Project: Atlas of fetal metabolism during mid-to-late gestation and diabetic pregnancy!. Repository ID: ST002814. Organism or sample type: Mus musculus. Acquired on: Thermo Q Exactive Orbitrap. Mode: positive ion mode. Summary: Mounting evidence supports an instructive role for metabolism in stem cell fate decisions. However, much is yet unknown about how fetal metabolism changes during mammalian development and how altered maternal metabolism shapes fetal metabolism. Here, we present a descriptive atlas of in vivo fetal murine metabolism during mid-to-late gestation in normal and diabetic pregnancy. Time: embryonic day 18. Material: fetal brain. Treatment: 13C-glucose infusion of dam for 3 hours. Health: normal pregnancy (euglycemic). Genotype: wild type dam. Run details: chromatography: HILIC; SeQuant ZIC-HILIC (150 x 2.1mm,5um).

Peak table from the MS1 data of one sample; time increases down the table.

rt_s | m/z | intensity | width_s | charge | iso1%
69 | 243.1373 | 9.0e3 | 47 | - | -
69 | 212.1112 | 8.6e3 | 34 | - | -
69 | 207.1335 | 6.1e3 | 44 | - | -
69 | 645.1241 | 4.3e3 | 17 | - | -
69 | 221.0737 | 4.1e3 | 27 | - | -
73 | 212.1782 | 4.7e4 | 23 | - | -
76 | 212.0626 | 5.7e4 | 10 | - | -
76 | 212.1150 | 1.2e4 | 20 | - | -
79 | 315.1576 | 1.0e5 | 64 | - | -
79 | 342.2013 | 2.3e4 | 51 | - | -
82 | 212.0599 | 7.0e4 | 10 | - | -
85 | 637.3034 | 1.6e5 | 12 | - | -
85 | 884.5419 | 1.3e5 | 12 | - | -
88 | 391.2836 | 1.9e5 | 27 | - | -
88 | 85.3957 | 1.9e5 | 18 | - | -
88 | 540.4465 | 1.5e5 | 21 | - | -
88 | 812.5427 | 1.5e5 | 12 | - | -
88 | 729.5242 | 1.4e5 | 33 | - | -
88 | 621.3091 | 1.4e5 | 12 | - | -
88 | 740.5213 | 1.3e5 | 24 | - | -
88 | 536.1647 | 1.3e5 | 15 | - | -
91 | 408.3678 | 2.1e5 | 21 | - | -
91 | 790.5358 | 2.0e5 | 27 | - | -
91 | 380.3362 | 2.0e5 | 27 | - | -
91 | 570.4565 | 1.8e5 | 24 | - | -
91 | 702.5052 | 1.8e5 | 24 | - | -
91 | 792.5518 | 1.8e5 | 30 | 1 | 64
91 | 485.2887 | 1.6e5 | 30 | - | -
91 | 293.1905 | 1.5e5 | 24 | - | -
91 | 81.1701 | 1.5e5 | 21 | - | -
91 | 496.4198 | 1.4e5 | 24 | - | -
91 | 424.3624 | 1.1e5 | 24 | - | -
91 | 85.5072 | 9.9e4 | 18 | - | -
91 | 86.9513 | 8.2e4 | 21 | - | -
91 | 81.7295 | 7.3e4 | 21 | - | -
94 | 153.0908 | 1.9e5 | 21 | - | -
94 | 81.6180 | 1.9e5 | 18 | - | -
94 | 283.3310 | 1.9e5 | 36 | - | -
94 | 526.4305 | 1.9e5 | 21 | - | -
94 | 306.2994 | 1.8e5 | 24 | - | -
